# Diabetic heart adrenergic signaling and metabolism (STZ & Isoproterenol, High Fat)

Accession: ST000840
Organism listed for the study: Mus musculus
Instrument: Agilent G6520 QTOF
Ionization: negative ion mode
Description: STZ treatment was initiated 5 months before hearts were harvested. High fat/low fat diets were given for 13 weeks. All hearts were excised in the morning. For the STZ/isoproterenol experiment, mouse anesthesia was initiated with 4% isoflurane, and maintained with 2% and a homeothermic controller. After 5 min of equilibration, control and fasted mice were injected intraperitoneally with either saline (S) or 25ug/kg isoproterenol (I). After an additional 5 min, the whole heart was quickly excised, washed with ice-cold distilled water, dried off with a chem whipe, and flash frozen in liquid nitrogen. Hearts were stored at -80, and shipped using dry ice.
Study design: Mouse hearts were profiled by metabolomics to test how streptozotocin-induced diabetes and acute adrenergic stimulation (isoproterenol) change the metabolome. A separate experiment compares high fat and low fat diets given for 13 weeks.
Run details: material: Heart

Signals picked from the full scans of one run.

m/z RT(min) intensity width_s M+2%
233.029 7.98 1.8e3 106 -
392.271 7.98 1.3e3 79 -
249.025 8.01 1.7e3 17 -
249.022 8.10 1.8e3 26 -
345.071 8.13 1.7e3 28 -
289.043 8.15 1.9e3 72 -
232.987 8.21 2.2e3 149 -
807.956 8.26 1.4e3 265 -
959.933 8.59 1.4e3 496 -
208.058 8.63 1.6e3 75 -
637.179 8.71 1.8e3 143 -
248.959 8.79 1.5e3 88 -
232.986 8.84 2.0e3 81 -
327.010 8.86 1.4e3 15 -
136.925 8.89 1.6e3 378 -
442.113 8.97 2.5e3 508 -
92.921 9.04 1.3e3 62 -
249.023 9.16 2.1e3 43 -
443.109 9.31 3.0e3 734 -
275.089 9.32 1.4e3 41 -
177.029 9.36 1.3e3 67 -
233.028 9.50 1.7e3 10 -
289.047 9.50 1.6e3 9 -
248.958 9.54 1.5e3 93 -
208.058 9.67 1.3e3 83 -
636.182 9.77 1.5e3 203 -
232.985 9.80 2.0e3 43 -
421.205 9.80 1.3e3 30 -
233.030 9.97 1.7e3 39 -
367.224 9.97 1.3e3 31 38
276.034 9.97 1.3e3 77 -
289.047 10.05 1.4e3 31 -
122.958 10.13 3.2e3 204 -
519.086 10.20 1.3e3 90 -
176.971 10.22 1.5e3 122 -
327.009 10.23 1.8e3 90 -
255.218 10.33 2.0e3 104 -
637.180 10.38 1.6e3 78 -
347.071 10.45 1.7e3 58 -
188.927 10.45 1.5e3 132 -
232.988 10.48 1.5e3 9 -
635.180 10.53 2.6e3 689 -
141.006 10.55 4.0e3 243 -
276.034 10.62 1.7e3 36 -
289.051 10.62 1.3e3 18 -
248.957 10.63 1.5e3 19 -
327.012 10.67 1.7e3 6 -
232.984 10.67 1.5e3 28 -
176.972 10.68 1.4e3 85 -
194.894 10.77 2.6e3 7 -
637.180 10.77 1.4e3 98 -
247.027 10.83 6.7e3 339 -
965.960 10.85 1.4e3 297 -
248.958 10.88 1.3e3 51 -
329.075 11.03 1.5e3 92 -
283.248 11.18 1.3e3 16 -
249.023 11.20 3.0e3 290 -
197.795 11.20 2.3e3 218 -
316.048 11.21 1.3e3 52 -
199.792 11.31 1.3e3 78 -
283.249 11.33 1.3e3 48 -
195.798 11.35 2.1e3 233 -
162.828 11.43 1.5e3 120 -
519.086 11.48 2.0e3 198 -
274.036 11.49 4.1e3 318 -
515.258 11.58 1.5e3 63 -
501.243 11.58 1.3e3 11 -
503.248 11.59 1.4e3 27 -
327.007 11.68 2.3e3 85 -
461.251 11.71 1.8e3 48 -
170.821 11.74 1.7e3 171 -
132.859 11.74 1.5e3 131 -
276.034 11.76 2.0e3 65 -
339.013 11.79 1.6e3 11 -
515.251 11.81 1.6e3 10 -
160.831 11.89 1.6e3 138 -
347.075 11.93 1.8e3 10 -
172.819 11.98 1.5e3 184 -
329.075 11.98 1.3e3 34 -
331.084 12.06 1.3e3 28 -
345.071 12.09 4.4e3 486 -
529.263 12.09 1.3e3 34 -
391.262 12.12 1.4e3 15 -
388.112 12.22 2.0e3 193 -
326.010 12.22 1.4e3 25 -
317.077 12.26 1.3e3 75 -
255.219 12.29 1.3e3 8 -
271.083 12.34 1.5e3 46 -
515.252 12.37 1.4e3 5 -
347.072 12.39 2.2e3 326 -
339.016 12.39 1.9e3 433 -
515.259 12.44 1.4e3 7 -
327.005 12.46 2.3e3 56 -
503.254 12.49 1.6e3 14 -
326.009 12.52 1.3e3 37 -
529.260 12.54 1.6e3 5 -
442.113 12.56 1.4e3 105 -
405.136 12.57 1.8e3 28 -
488.249 12.57 1.5e3 20 -
132.858 12.57 1.4e3 113 -
